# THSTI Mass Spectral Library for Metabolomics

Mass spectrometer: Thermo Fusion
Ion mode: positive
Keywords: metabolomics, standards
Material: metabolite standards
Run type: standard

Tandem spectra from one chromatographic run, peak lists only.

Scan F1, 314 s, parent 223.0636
53.928 159; 84.960 999; 102.092 146; 120.993 142; 150.183 149; 152.943 141; 185.189 141; 206.918 142; 209.013 235

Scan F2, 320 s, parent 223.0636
54.657 330; 55.648 303; 55.889 340; 58.205 328; 65.789 379; 69.824 350; 84.960 550; 139.656 364; 173.519 999; 173.528 638; 209.013 353

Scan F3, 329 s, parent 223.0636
55.341 191; 57.063 160; 71.414 163; 73.411 216; 75.139 155; 76.321 172; 125.597 179; 144.323 153; 173.519 999; 173.528 368; 174.748 171; 179.114 177; 209.013 309

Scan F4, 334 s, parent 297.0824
67.939 212; 107.934 212; 120.045 223; 187.923 230; 267.001 438; 275.935 257; 283.033 999

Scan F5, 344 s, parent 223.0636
61.974 956; 95.044 922; 106.945 864; 209.012 999

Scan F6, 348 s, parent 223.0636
78.089 882; 86.988 805; 88.975 838; 136.045 827; 187.149 999

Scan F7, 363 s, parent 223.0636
62.948 719; 84.960 999; 125.084 585; 209.012 819

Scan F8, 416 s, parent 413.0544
54.074 19; 110.943 20; 147.044 272; 187.029 25; 195.034 94; 213.045 130; 221.014 108; 239.023 999; 240.027 35; 253.040 123; 257.033 322; 271.051 30; 281.049 190; 299.059 173; 323.061 35; 341.072 44; 367.051 31; 381.783 25; 385.059 404; 399.078 29; 403.070 525; 404.076 37

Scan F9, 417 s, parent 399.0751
147.045 275; 195.035 199; 213.045 100; 221.014 218; 239.023 999; 239.920 43; 257.033 345; 281.048 296; 299.061 99; 323.061 66; 324.866 45; 367.051 63; 385.060 396

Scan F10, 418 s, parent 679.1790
136.953 73; 147.044 742; 207.993 96; 307.773 81; 351.087 999; 616.156 84; 667.687 82

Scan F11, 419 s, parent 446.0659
55.958 36; 67.897 35; 91.014 36; 94.100 38; 102.092 107; 118.083 38; 123.117 46; 139.925 39; 147.044 687; 191.988 44; 219.983 42; 221.014 180; 239.023 594; 240.028 64; 257.035 159; 281.051 196; 299.061 84; 367.052 55; 385.060 999; 386.066 240; 399.821 41; 403.070 903; 404.078 210; 405.106 54; 427.465 39

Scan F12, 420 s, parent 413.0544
54.958 23; 119.050 30; 147.044 335; 195.035 153; 209.050 22; 213.045 145; 220.137 22; 221.014 119; 225.847 21; 239.023 999; 247.076 23; 253.040 144; 257.033 362; 281.049 221; 298.741 24; 299.059 204; 309.306 24; 323.061 33; 341.071 68; 362.087 25; 367.051 87; 385.060 639; 386.065 56; 399.078 43; 403.071 798

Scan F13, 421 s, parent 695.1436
147.044 101; 195.034 34; 203.003 15; 213.045 15; 221.012 125; 239.023 330; 257.034 81; 281.048 87; 299.059 60; 323.061 46; 341.071 12; 367.049 90; 385.032 29; 385.059 908; 386.066 54; 399.079 16; 403.070 999; 404.073 62; 417.089 18; 421.083 16; 493.540 10; 569.049 13

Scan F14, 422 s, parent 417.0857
108.943 188; 123.118 184; 147.045 999; 199.997 156; 202.109 315; 239.024 739; 301.934 160; 385.063 325; 403.075 728

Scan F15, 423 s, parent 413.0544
52.968 45; 52.981 42; 89.958 44; 130.884 47; 147.044 380; 191.919 46; 195.034 85; 199.170 44; 212.095 43; 213.045 87; 220.838 51; 221.014 174; 239.023 999; 253.040 171; 257.035 167; 259.113 44; 281.051 201; 299.061 278; 314.720 47; 320.958 55; 329.221 46; 371.058 44; 380.310 45; 385.060 544; 386.066 61; 392.388 45; 403.071 658; 404.873 45

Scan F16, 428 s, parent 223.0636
58.626 63; 60.137 69; 83.994 53; 86.126 73; 90.959 54; 92.380 49; 118.278 57; 119.996 65; 147.699 55; 173.523 999

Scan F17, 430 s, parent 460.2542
54.024 65; 63.061 61; 101.996 55; 102.092 999; 123.118 135; 128.108 82; 155.157 68; 219.948 68; 253.222 66; 350.910 64

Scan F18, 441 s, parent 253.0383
76.951 233; 195.034 783; 198.822 266; 239.025 999

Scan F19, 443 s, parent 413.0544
51.927 15; 84.079 16; 84.081 34; 90.881 14; 101.007 14; 123.118 21; 130.157 14; 145.050 16; 147.044 999; 148.849 18; 154.072 15; 190.980 20; 191.987 123; 195.034 65; 202.109 77; 203.003 23; 209.999 56; 219.983 67; 221.012 202; 239.023 861; 253.040 25; 257.034 248; 282.019 16; 282.036 66; 292.021 61; 310.031 24; 328.898 17

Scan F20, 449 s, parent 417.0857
51.998 234; 53.009 232; 56.892 237; 92.950 246; 123.118 484; 147.045 530; 157.836 244; 163.088 272; 202.109 999; 239.024 392; 386.432 247

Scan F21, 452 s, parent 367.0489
81.070 45; 84.081 49; 102.092 39; 114.064 39; 123.118 133; 133.828 33; 145.051 62; 146.100 35; 158.928 34; 159.013 44; 177.024 390; 195.033 999; 202.109 142; 213.044 652; 221.012 386; 239.023 725; 257.035 84; 289.301 33; 329.114 34

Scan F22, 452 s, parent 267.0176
69.958 43; 84.082 51; 112.904 45; 147.045 328; 148.188 51; 148.195 60; 159.828 59; 177.024 323; 195.033 999; 213.043 481; 221.013 168; 239.024 288; 248.233 58

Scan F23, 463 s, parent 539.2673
56.904 41; 61.907 43; 199.133 41; 202.108 46; 369.311 42; 380.137 57; 481.229 43; 481.266 268; 519.110 46; 539.267 999

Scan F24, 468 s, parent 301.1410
80.876 454; 81.070 551; 84.081 751; 99.045 494; 102.092 617; 120.058 659; 123.118 999; 145.051 971; 181.091 583; 195.811 539; 204.099 500

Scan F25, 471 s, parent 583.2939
113.924 60; 115.139 72; 123.101 60; 202.109 88; 219.045 57; 387.458 55; 525.291 205; 583.295 999

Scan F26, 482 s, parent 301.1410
75.014 276; 81.070 415; 84.081 378; 145.051 537; 202.109 999; 235.998 294

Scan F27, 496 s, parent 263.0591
52.967 49; 56.078 57; 65.967 54; 84.960 999; 102.971 79; 119.050 277; 128.063 95; 143.087 68; 163.008 84; 174.901 75; 181.018 185; 192.911 135; 193.018 127

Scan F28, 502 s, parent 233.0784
52.587 51; 57.610 54; 67.142 53; 84.859 59; 84.957 61; 84.960 104; 111.590 77; 152.488 70; 173.520 999; 173.529 187; 228.546 60; 228.607 66

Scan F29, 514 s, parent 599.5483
57.941 41; 105.010 46; 140.145 560; 269.046 44; 273.783 45; 310.673 45; 460.413 363; 486.430 90; 487.427 58; 490.436 46; 576.615 49; 599.549 999

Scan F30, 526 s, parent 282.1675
56.920 113; 94.086 113; 95.063 128; 100.007 136; 114.962 133; 117.012 136; 134.098 999; 208.133 134; 211.137 154; 211.960 116
